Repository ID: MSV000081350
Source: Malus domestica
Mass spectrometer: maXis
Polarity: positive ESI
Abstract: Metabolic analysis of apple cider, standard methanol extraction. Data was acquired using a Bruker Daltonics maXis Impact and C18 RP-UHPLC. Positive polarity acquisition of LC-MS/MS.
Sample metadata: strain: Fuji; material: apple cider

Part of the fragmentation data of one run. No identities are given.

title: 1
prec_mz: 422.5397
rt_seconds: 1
msms:
  98.976: 270
  119.002: 153
  131.000: 938
  149.013: 1000
  167.024: 856
  223.051: 268
  393.965: 314

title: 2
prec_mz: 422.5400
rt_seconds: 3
msms:
  98.975: 97
  112.991: 143
  131.000: 420
  149.012: 1000
  167.024: 504
  269.937: 117
  351.962: 95
  393.969: 110
  415.970: 115

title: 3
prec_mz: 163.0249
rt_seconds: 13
msms:
  84.957: 121
  85.012: 401
  86.991: 164
  87.010: 131
  103.023: 632
  104.024: 171
  105.002: 262
  105.020: 162
  115.024: 261
  121.035: 790
  122.036: 226
  123.010: 108
  123.032: 191
  131.018: 196
  133.034: 1000
  134.035: 208
  135.032: 324
  149.030: 96
  151.045: 524
  152.046: 150
  153.045: 147
  161.031: 126

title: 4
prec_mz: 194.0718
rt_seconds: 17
msms:
  101.008: 466
  103.029: 193
  111.003: 111
  113.008: 152
  115.023: 185
  119.019: 1000
  120.021: 134
  121.018: 117
  121.041: 145
  131.019: 292
  133.035: 380
  137.029: 375
  139.025: 264
  143.019: 445
  145.035: 460
  149.030: 185
  157.035: 620
  161.030: 474
  163.047: 164
  173.032: 131
  175.045: 367
  187.045: 139

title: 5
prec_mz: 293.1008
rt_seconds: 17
msms:
  98.975: 53
  111.019: 52
  120.026: 159
  128.023: 41
  129.031: 285
  134.023: 50
  138.036: 184
  141.032: 66
  147.032: 65
  148.040: 41
  150.037: 111
  156.037: 258
  157.042: 41
  162.038: 43
  163.045: 49
  165.042: 96
  171.042: 160
  184.051: 52
  193.055: 146
  202.061: 1000
  221.034: 54
  239.044: 99

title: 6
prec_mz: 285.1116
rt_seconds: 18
msms:
  103.031: 51
  119.018: 58
  124.036: 66
  126.035: 53
  130.043: 54
  133.042: 123
  139.042: 102
  142.047: 106
  143.019: 63
  148.048: 145
  157.037: 93
  157.050: 81
  161.030: 66
  163.053: 122
  175.046: 88
  185.066: 170
  194.072: 1000
  195.072: 153
  205.056: 83
  223.067: 247
  224.068: 55
  241.077: 116

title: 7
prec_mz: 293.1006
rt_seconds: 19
msms:
  98.975: 65
  107.016: 43
  111.021: 59
  119.018: 52
  120.025: 155
  129.031: 318
  134.023: 46
  138.036: 177
  141.031: 70
  147.032: 72
  150.036: 87
  156.036: 246
  157.040: 44
  162.037: 59
  165.042: 82
  171.042: 158
  184.050: 51
  193.055: 168
  202.060: 1000
  203.063: 42
  239.045: 119
  257.056: 42

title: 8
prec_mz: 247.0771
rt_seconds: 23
msms:
  98.058: 45
  98.977: 62
  110.975: 209
  116.984: 48
  128.986: 393
  129.032: 83
  131.058: 65
  133.035: 42
  138.053: 80
  138.971: 102
  140.067: 48
  144.063: 89
  146.996: 227
  149.013: 103
  149.065: 103
  156.982: 362
  165.007: 288
  165.042: 60
  174.991: 696
  177.061: 164
  193.003: 1000
  211.013: 168

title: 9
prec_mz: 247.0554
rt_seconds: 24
msms:
  98.975: 79
  110.974: 292
  120.028: 73
  128.986: 266
  129.029: 142
  131.004: 85
  132.058: 82
  138.054: 130
  146.995: 288
  147.033: 103
  149.011: 168
  149.066: 290
  150.053: 103
  156.982: 467
  159.050: 93
  165.007: 272
  167.021: 77
  174.992: 637
  177.062: 364
  193.003: 1000
  202.059: 89
  211.013: 121

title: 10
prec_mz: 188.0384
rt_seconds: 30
msms:
  69.987: 30
  80.048: 33
  85.010: 84
  90.948: 40
  98.978: 31
  108.960: 45
  111.013: 97
  112.020: 157
  112.992: 28
  113.964: 31
  128.047: 43
  131.003: 37
  134.997: 34
  140.017: 71
  146.060: 28
  149.012: 48
  152.013: 56
  157.020: 110
  158.028: 50
  170.028: 630
  188.039: 1000

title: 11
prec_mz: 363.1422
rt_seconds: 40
msms:
  86.033: 124
  98.973: 45
  113.071: 76
  141.066: 47
  149.011: 63
  157.033: 47
  177.006: 85
  189.008: 47
  193.001: 50
  203.054: 56
  205.069: 123
  219.081: 49
  232.108: 122
  233.088: 48
  239.048: 49
  260.103: 267
  261.106: 49
  276.096: 61
  278.113: 370
  304.093: 1000
  305.095: 161

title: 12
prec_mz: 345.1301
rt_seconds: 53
msms:
  111.055: 53
  120.045: 42
  132.044: 273
  134.059: 54
  137.058: 50
  150.055: 62
  151.041: 56
  151.059: 61
  185.116: 307
  194.068: 87
  231.081: 72
  232.106: 53
  242.092: 62
  257.106: 56
  259.121: 171
  277.132: 72
  284.116: 283
  285.118: 40
  302.125: 399
  303.127: 45
  327.121: 241
  345.132: 1000

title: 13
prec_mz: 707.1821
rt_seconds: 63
msms:
  243.068: 31
  251.069: 27
  269.081: 41
  295.062: 1000
  296.064: 220
  297.067: 37
  313.072: 137
  323.057: 26
  341.066: 27

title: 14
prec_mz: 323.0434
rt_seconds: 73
msms:
  85.028: 53
  116.961: 59
  131.001: 56
  132.956: 130
  134.975: 72
  146.975: 101
  147.046: 49
  148.990: 276
  162.993: 54
  163.005: 63
  163.038: 48
  164.985: 1000
  172.033: 47
  177.020: 125
  187.007: 59
  199.010: 48
  203.038: 71
  205.019: 189
  206.995: 172
  231.030: 116
  261.040: 215
  263.021: 66

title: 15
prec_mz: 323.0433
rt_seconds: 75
msms:
  113.023: 69
  116.961: 77
  131.002: 64
  134.974: 86
  144.996: 53
  146.974: 117
  148.990: 410
  149.015: 54
  150.970: 53
  159.009: 54
  163.005: 118
  164.984: 1000
  176.986: 53
  177.019: 134
  187.005: 86
  203.035: 67
  205.017: 159
  206.998: 132
  231.033: 56
  233.042: 69
  261.042: 189
  262.047: 67

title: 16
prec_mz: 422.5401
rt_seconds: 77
msms:
  98.973: 208
  131.000: 1000
  149.011: 984
  167.023: 267
  191.022: 177

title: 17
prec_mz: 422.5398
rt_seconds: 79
msms:
  112.988: 139
  131.002: 917
  134.996: 168
  149.012: 1000
  167.023: 670
  191.024: 152
  205.036: 174
  221.033: 196
  331.949: 148
  393.972: 152

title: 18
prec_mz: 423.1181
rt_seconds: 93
msms:
  131.002: 41
  149.011: 52
  167.022: 30
  174.992: 35
  185.013: 141
  193.001: 60
  203.023: 422
  204.028: 20
  221.034: 1000
  222.038: 51
  239.044: 193
  249.028: 99
  254.996: 20
  267.038: 44
  277.060: 719
  278.063: 83
  295.071: 42
  331.070: 80
  349.083: 41

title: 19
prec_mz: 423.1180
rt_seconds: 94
msms:
  131.001: 37
  149.012: 56
  156.981: 20
  167.023: 31
  174.991: 24
  185.013: 143
  193.003: 50
  203.023: 420
  204.027: 27
  221.034: 1000
  222.036: 70
  239.044: 221
  249.027: 96
  267.040: 40
  277.061: 674
  278.063: 68
  295.069: 38
  331.071: 70
  349.083: 30

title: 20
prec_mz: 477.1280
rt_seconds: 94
msms:
  123.043: 28
  164.984: 59
  174.991: 30
  185.012: 128
  193.009: 42
  201.044: 28
  202.046: 30
  203.023: 403
  204.027: 32
  211.044: 27
  221.033: 1000
  222.037: 82
  239.043: 198
  254.995: 46
  257.034: 29
  293.032: 47
  303.038: 36
  311.023: 62
  329.033: 97
  331.071: 355
  332.074: 49
  349.080: 211

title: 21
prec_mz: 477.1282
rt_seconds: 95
msms:
  123.044: 36
  164.985: 52
  174.992: 30
  185.013: 150
  193.005: 53
  202.046: 37
  203.023: 414
  204.027: 25
  221.034: 1000
  222.038: 65
  236.984: 27
  239.044: 214
  254.996: 43
  257.033: 37
  293.033: 28
  303.041: 30
  311.024: 60
  329.033: 87
  331.071: 322
  332.074: 45
  349.081: 175
  350.085: 21

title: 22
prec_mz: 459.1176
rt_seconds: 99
msms:
  130.999: 86
  149.015: 92
  150.078: 60
  167.026: 47
  185.015: 157
  195.058: 40
  203.023: 433
  204.026: 51
  221.035: 1000
  222.039: 61
  239.009: 56
  239.045: 412
  249.032: 106
  257.038: 146
  263.041: 51
  267.041: 79
  275.051: 94
  277.059: 905
  278.064: 138
  295.071: 91
  331.073: 72
  367.084: 78

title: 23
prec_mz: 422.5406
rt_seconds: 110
msms:
  131.001: 623
  149.013: 1000
  167.020: 390
  203.024: 210
  221.033: 648
  239.047: 316
  249.071: 171
  267.038: 106
  277.060: 558
  415.969: 129

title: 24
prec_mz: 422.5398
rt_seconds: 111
msms:
  112.989: 239
  116.985: 160
  131.001: 615
  149.012: 910
  167.024: 589
  203.023: 404
  221.035: 1000
  227.076: 202
  239.044: 142
  249.070: 429
  277.059: 528
  278.066: 177
  296.065: 183

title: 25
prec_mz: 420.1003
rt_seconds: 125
msms:
  112.990: 60
  131.000: 149
  135.045: 119
  145.028: 65
  149.011: 199
  162.035: 58
  163.039: 1000
  164.040: 94
  167.024: 151
  203.021: 61
  221.032: 49
  243.035: 47
  249.030: 77
  250.052: 122
  255.024: 51
  273.028: 83
  277.059: 77
  393.966: 58
  411.066: 56

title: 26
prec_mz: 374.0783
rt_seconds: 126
msms:
  117.032: 87
  143.001: 58
  145.030: 107
  163.039: 1000
  164.044: 129
  195.055: 56
  199.098: 56
  221.034: 82
  273.026: 52

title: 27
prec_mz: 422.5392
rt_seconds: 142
msms:
  85.025: 121
  91.053: 147
  112.991: 141
  119.088: 118
  127.034: 129
  131.001: 628
  147.043: 120
  149.011: 1000
  167.023: 385
  179.109: 137
  203.020: 147
  207.100: 147
  221.033: 507
  277.061: 221
  393.966: 140

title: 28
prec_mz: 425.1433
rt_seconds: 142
msms:
  119.005: 98
  131.001: 324
  149.012: 926
  161.134: 78
  167.022: 301
  189.007: 80
  203.031: 85
  221.039: 107
  425.142: 1000

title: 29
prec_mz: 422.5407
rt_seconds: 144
msms:
  98.974: 121
  119.002: 105
  119.084: 130
  131.001: 1000
  149.012: 681
  153.006: 89
  165.094: 117
  167.023: 454
  185.030: 143
  203.023: 206
  221.034: 287
  223.050: 98
  277.060: 182
  295.058: 117
  309.075: 138
  337.999: 88
  393.973: 108

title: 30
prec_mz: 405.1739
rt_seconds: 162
msms:
  147.044: 280
  164.984: 151
  203.023: 64
  267.029: 54
  405.175: 1000

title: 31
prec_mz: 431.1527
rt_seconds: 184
msms:
  85.027: 54
  145.054: 54
  159.000: 56
  177.006: 62
  202.106: 50
  255.120: 168
  265.112: 64
  297.136: 60
  413.158: 50
  429.175: 52
  429.208: 105
  431.151: 1000

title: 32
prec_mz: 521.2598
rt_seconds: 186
msms:
  85.027: 23
  99.079: 42
  125.096: 21
  133.101: 56
  135.116: 20
  139.112: 28
  149.096: 80
  149.132: 38
  151.113: 40
  153.090: 30
  163.149: 47
  173.133: 33
  181.159: 28
  191.143: 145
  192.146: 24
  209.154: 1000
  210.157: 144
  227.165: 131
  228.166: 32

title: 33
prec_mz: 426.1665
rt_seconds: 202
msms:
  105.069: 85
  107.083: 82
  108.086: 78
  123.118: 83
  151.076: 112
  163.113: 376
  164.116: 79
  167.106: 160
  169.086: 786
  170.087: 116
  181.123: 364
  191.105: 177
  203.053: 421
  209.118: 118
  223.067: 101
  227.128: 358
  228.125: 140
  249.112: 109
  267.121: 1000
  301.098: 140

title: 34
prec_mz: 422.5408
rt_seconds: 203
msms:
  123.045: 154
  123.115: 166
  131.003: 468
  149.012: 1000
  163.111: 289
  164.115: 168
  167.024: 407
  167.109: 170
  202.108: 267
  209.115: 217
  221.036: 177
  227.126: 173
  231.020: 132
  309.009: 172
  393.967: 161

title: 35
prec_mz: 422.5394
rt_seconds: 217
msms:
  98.974: 468
  119.001: 212
  131.002: 1000
  149.012: 795
  167.022: 762
  203.022: 371
  216.119: 202
  221.034: 284
  247.055: 220
  331.049: 258
  347.024: 256
  393.974: 325
  413.976: 207

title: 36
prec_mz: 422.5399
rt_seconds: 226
msms:
  98.975: 136
  131.001: 839
  149.013: 1000
  153.007: 157
  167.025: 266
  169.018: 103
  203.024: 124
  221.036: 156
  223.048: 139
  239.051: 111
  255.026: 108
  275.081: 271
  277.060: 226

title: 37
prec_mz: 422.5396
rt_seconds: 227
msms:
  112.990: 177
  131.001: 1000
  149.012: 931
  158.995: 138
  165.054: 191
  167.024: 490
  185.014: 168
  202.110: 274
  203.024: 289
  221.033: 466
  239.043: 224
  331.959: 183
  415.969: 119

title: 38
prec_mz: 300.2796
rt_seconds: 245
msms:
  137.023: 652
  140.142: 614
  153.019: 674
  165.021: 525
  167.030: 322
  171.121: 322
  201.053: 377
  209.153: 347
  229.051: 1000
  257.045: 699

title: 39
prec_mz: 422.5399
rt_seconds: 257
msms:
  98.975: 93
  116.986: 111
  131.002: 692
  149.012: 1000
  167.024: 449
  177.008: 93
  221.034: 155
  222.988: 108
  247.939: 84
  276.108: 99
  289.947: 83

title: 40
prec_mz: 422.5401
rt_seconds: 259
msms:
  112.990: 132
  116.985: 109
  131.001: 869
  134.995: 85
  137.008: 85
  149.013: 1000
  167.024: 590
  185.035: 90
  221.034: 191
  331.951: 101
  393.973: 129

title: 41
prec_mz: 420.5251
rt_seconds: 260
msms:
  98.975: 123
  112.991: 91
  131.001: 677
  149.013: 1000
  149.075: 168
  167.023: 507
  202.106: 105
  203.023: 153
  221.036: 101
  297.992: 91
  331.948: 94

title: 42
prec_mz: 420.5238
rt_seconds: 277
msms:
  131.001: 875
  149.012: 1000
  167.022: 354
  191.026: 110
  221.032: 112
  223.048: 89
  393.970: 88

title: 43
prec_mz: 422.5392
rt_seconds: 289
msms:
  98.977: 147
  112.989: 117
  131.002: 513
  134.997: 101
  149.012: 1000
  167.023: 513
  202.105: 82
  239.043: 88
  255.999: 85
  277.062: 72

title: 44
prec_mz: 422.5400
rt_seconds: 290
msms:
  98.975: 98
  100.994: 109
  112.989: 91
  131.003: 321
  149.012: 1000
  167.023: 361
  221.028: 79
  294.999: 76
  331.950: 90
  351.031: 68
  393.970: 98

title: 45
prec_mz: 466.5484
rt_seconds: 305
msms:
  98.973: 57
  133.064: 1000
  134.067: 128
  149.013: 49
  167.025: 58
  189.006: 69
  319.116: 183

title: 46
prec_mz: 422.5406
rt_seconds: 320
msms:
  98.974: 129
  112.990: 155
  131.002: 671
  134.995: 106
  149.012: 1000
  167.020: 303
  223.051: 130
  393.964: 134
  413.982: 190

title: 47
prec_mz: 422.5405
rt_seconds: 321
msms:
  98.973: 135
  131.001: 993
  149.012: 1000
  167.023: 592
  169.013: 117
  223.050: 192
  287.953: 122
  331.956: 151
  351.969: 114
  377.015: 116
  393.978: 123
  413.971: 111

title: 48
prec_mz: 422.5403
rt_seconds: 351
msms:
  112.987: 100
  131.000: 390
  149.013: 1000
  167.024: 506

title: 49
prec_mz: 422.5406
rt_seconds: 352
msms:
  131.001: 807
  134.996: 111
  149.013: 1000
  167.022: 195

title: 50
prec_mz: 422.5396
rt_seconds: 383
msms:
  98.974: 153
  131.003: 658
  135.000: 137
  149.012: 1000
  167.022: 698
  189.009: 148
  241.062: 150
  333.050: 137

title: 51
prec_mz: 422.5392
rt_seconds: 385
msms:
  98.973: 210
  131.002: 1000
  149.012: 701
  167.021: 535
  223.051: 200
  307.996: 227

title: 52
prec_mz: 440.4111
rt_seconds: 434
msms:
  84.079: 51
  102.090: 118
  123.117: 47
  239.042: 51
  283.264: 646
  284.268: 125
  300.291: 187
  301.290: 41
  340.323: 1000
  341.326: 213
  342.329: 50
  384.343: 47
  440.412: 696

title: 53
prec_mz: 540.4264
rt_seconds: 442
msms:
  84.079: 26
  102.090: 93
  123.116: 193
  283.264: 268
  284.270: 35
  340.322: 1000
  341.324: 191
  342.337: 31
  366.342: 39
  540.426: 278

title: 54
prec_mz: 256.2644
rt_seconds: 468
msms:
  88.075: 64
  102.091: 74
  116.106: 55
  131.001: 84
  149.011: 113
  167.020: 40
  256.265: 1000

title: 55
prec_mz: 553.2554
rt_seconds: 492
msms:
  135.005: 52
  550.628: 241
  551.631: 98
  553.257: 1000

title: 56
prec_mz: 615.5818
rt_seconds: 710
msms:
  132.986: 38
  135.002: 127
  179.030: 70
  184.981: 56
  207.025: 28
  252.966: 29
  615.580: 1000

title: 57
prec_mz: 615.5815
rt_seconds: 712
msms:
  135.004: 75
  179.030: 88
  184.980: 63
  296.997: 36
  615.580: 1000

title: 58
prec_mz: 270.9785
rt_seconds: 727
msms:
  132.986: 60
  135.003: 1000
  148.087: 41
  203.055: 44
  205.068: 69
  230.140: 175

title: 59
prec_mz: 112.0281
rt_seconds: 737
msms:
  56.963: 501
  59.930: 515
  72.936: 933
  82.979: 341
  90.946: 1000
  93.020: 351
  97.008: 635
  99.946: 846
  100.943: 401
  100.989: 258
  101.946: 475
  102.953: 284
  107.013: 431

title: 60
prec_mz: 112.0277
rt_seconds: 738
msms:
  56.965: 208
  57.933: 201
  59.929: 289
  72.937: 575
  82.980: 311
  88.002: 188
  90.948: 1000
  93.022: 387
  97.007: 385
  98.975: 213
  99.947: 649
  101.949: 233
  102.957: 246
  106.013: 235

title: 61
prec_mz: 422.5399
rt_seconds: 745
msms:
  131.002: 782
  149.012: 1000
  167.024: 582
  215.902: 115
  241.881: 99
  247.908: 188
  252.911: 117
  264.913: 160
  265.913: 142
  279.916: 145
  284.942: 111
  291.937: 157
  296.901: 97
  309.907: 145
  331.957: 112
  393.970: 209
  413.985: 120

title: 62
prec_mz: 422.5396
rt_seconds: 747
msms:
  98.979: 119
  100.991: 121
  112.989: 212
  131.001: 890
  149.011: 1000
  166.993: 130
  167.024: 494
  173.869: 130
  217.893: 117
  247.907: 229
  249.891: 154
  252.906: 129
  277.917: 136
  279.912: 154
  289.944: 134
  393.971: 153
